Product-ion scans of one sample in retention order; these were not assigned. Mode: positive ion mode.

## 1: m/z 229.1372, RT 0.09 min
229.137:100 57.070:14 74.006:9 95.086:7 111.895:7 116.053:7 167.134:7 79.985:6 88.081:6

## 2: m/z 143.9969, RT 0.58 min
84.960:100 122.019:37 120.024:29 102.970:27 97.008:13 120.981:12 78.997:3 143.997:2

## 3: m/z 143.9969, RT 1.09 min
84.960:100 122.019:36 120.024:27 102.970:24 120.981:11 97.008:9 143.997:1 121.966:1 102.013:1 102.948:1

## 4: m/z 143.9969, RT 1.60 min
84.960:100 122.019:43 120.024:27 102.970:27 120.981:13 97.008:12 56.965:3 78.997:1 143.997:1 138.991:1

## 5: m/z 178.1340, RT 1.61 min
178.135:100 119.049:38 58.066:8 102.948:3

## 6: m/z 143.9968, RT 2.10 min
84.960:100 122.019:56 120.024:34 102.970:27 97.008:17 120.981:10 78.997:4 121.966:3 88.023:3 102.013:3

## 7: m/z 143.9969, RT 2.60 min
84.960:100 122.019:74 120.024:44 102.970:25 97.008:22 120.981:10 121.966:6 79.018:4 60.958:2 88.023:2

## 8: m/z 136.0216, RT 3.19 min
136.022:100 91.054:4 109.076:4 81.070:3 79.054:3 107.049:3 93.070:2 94.868:2 87.113:2

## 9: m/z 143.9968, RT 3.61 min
122.019:100 84.960:91 120.023:40 102.970:26 97.008:21 79.018:20 88.023:14 120.981:12 121.966:10 60.958:6

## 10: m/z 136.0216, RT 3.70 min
136.022:100 91.054:4 109.076:3 93.070:3 108.043:3 81.070:2 79.977:2

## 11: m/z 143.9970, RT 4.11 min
122.019:100 84.960:81 120.024:40 79.018:27 97.008:24 102.970:21 88.023:20 121.966:17 120.981:10 60.958:9

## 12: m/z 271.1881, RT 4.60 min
271.188:100 224.940:12 84.960:10 242.731:7 204.238:7 248.901:6 192.222:6 202.768:6 260.079:6 195.915:6

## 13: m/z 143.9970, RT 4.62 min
122.019:100 84.960:99 121.966:92 79.018:44 120.024:37 88.023:31 102.970:23 97.008:22 62.929:15 60.958:11

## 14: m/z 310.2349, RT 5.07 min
310.235:100 80.948:10 196.965:8 130.848:7

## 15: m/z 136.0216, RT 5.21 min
136.021:100 109.076:4 91.054:3 107.085:3 107.049:3 70.942:3 93.070:2 130.863:2 81.070:2 89.051:2

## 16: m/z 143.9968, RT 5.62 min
121.966:100 79.018:84 84.960:59 88.023:59 122.019:55 62.929:20 102.970:15 56.965:13 120.023:12 60.958:11

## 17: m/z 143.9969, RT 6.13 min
79.018:100 121.966:99 88.023:65 84.960:44 122.019:31 62.929:22 56.965:13 70.013:11 103.956:10 60.958:9

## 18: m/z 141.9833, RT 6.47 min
118.967:100 79.018:73 88.023:56 72.937:22 113.963:19 59.931:19 60.958:15 100.957:7 120.024:6 75.100:6

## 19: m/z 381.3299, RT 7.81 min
381.329:100 129.048:11 80.948:11 242.103:8 305.929:8 258.744:8 145.043:7

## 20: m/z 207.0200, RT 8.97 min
115.964:100 133.975:38 184.001:10 165.991:6 165.114:6 116.972:5 156.991:4 113.964:4 148.087:3 124.087:2

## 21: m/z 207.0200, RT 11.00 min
115.964:100 133.975:36 184.002:12 165.991:7 156.991:5 116.972:5 138.980:2

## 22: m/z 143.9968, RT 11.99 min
121.966:100 84.960:68 79.018:61 88.023:43 122.019:26 62.929:19 120.965:19 102.970:18 56.965:11 60.958:10

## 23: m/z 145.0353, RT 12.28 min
122.019:100 121.966:36 84.960:20 97.008:11 62.929:5 102.970:4 103.955:4 120.981:3 145.036:2 104.008:2

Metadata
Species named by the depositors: Homo sapiens
MS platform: Q Exactive
Method: C18 positive mode Q Exactive
Data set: ONR Primary - Human-Plasma
Tags: GNPS, metabolomics, sleep, humans
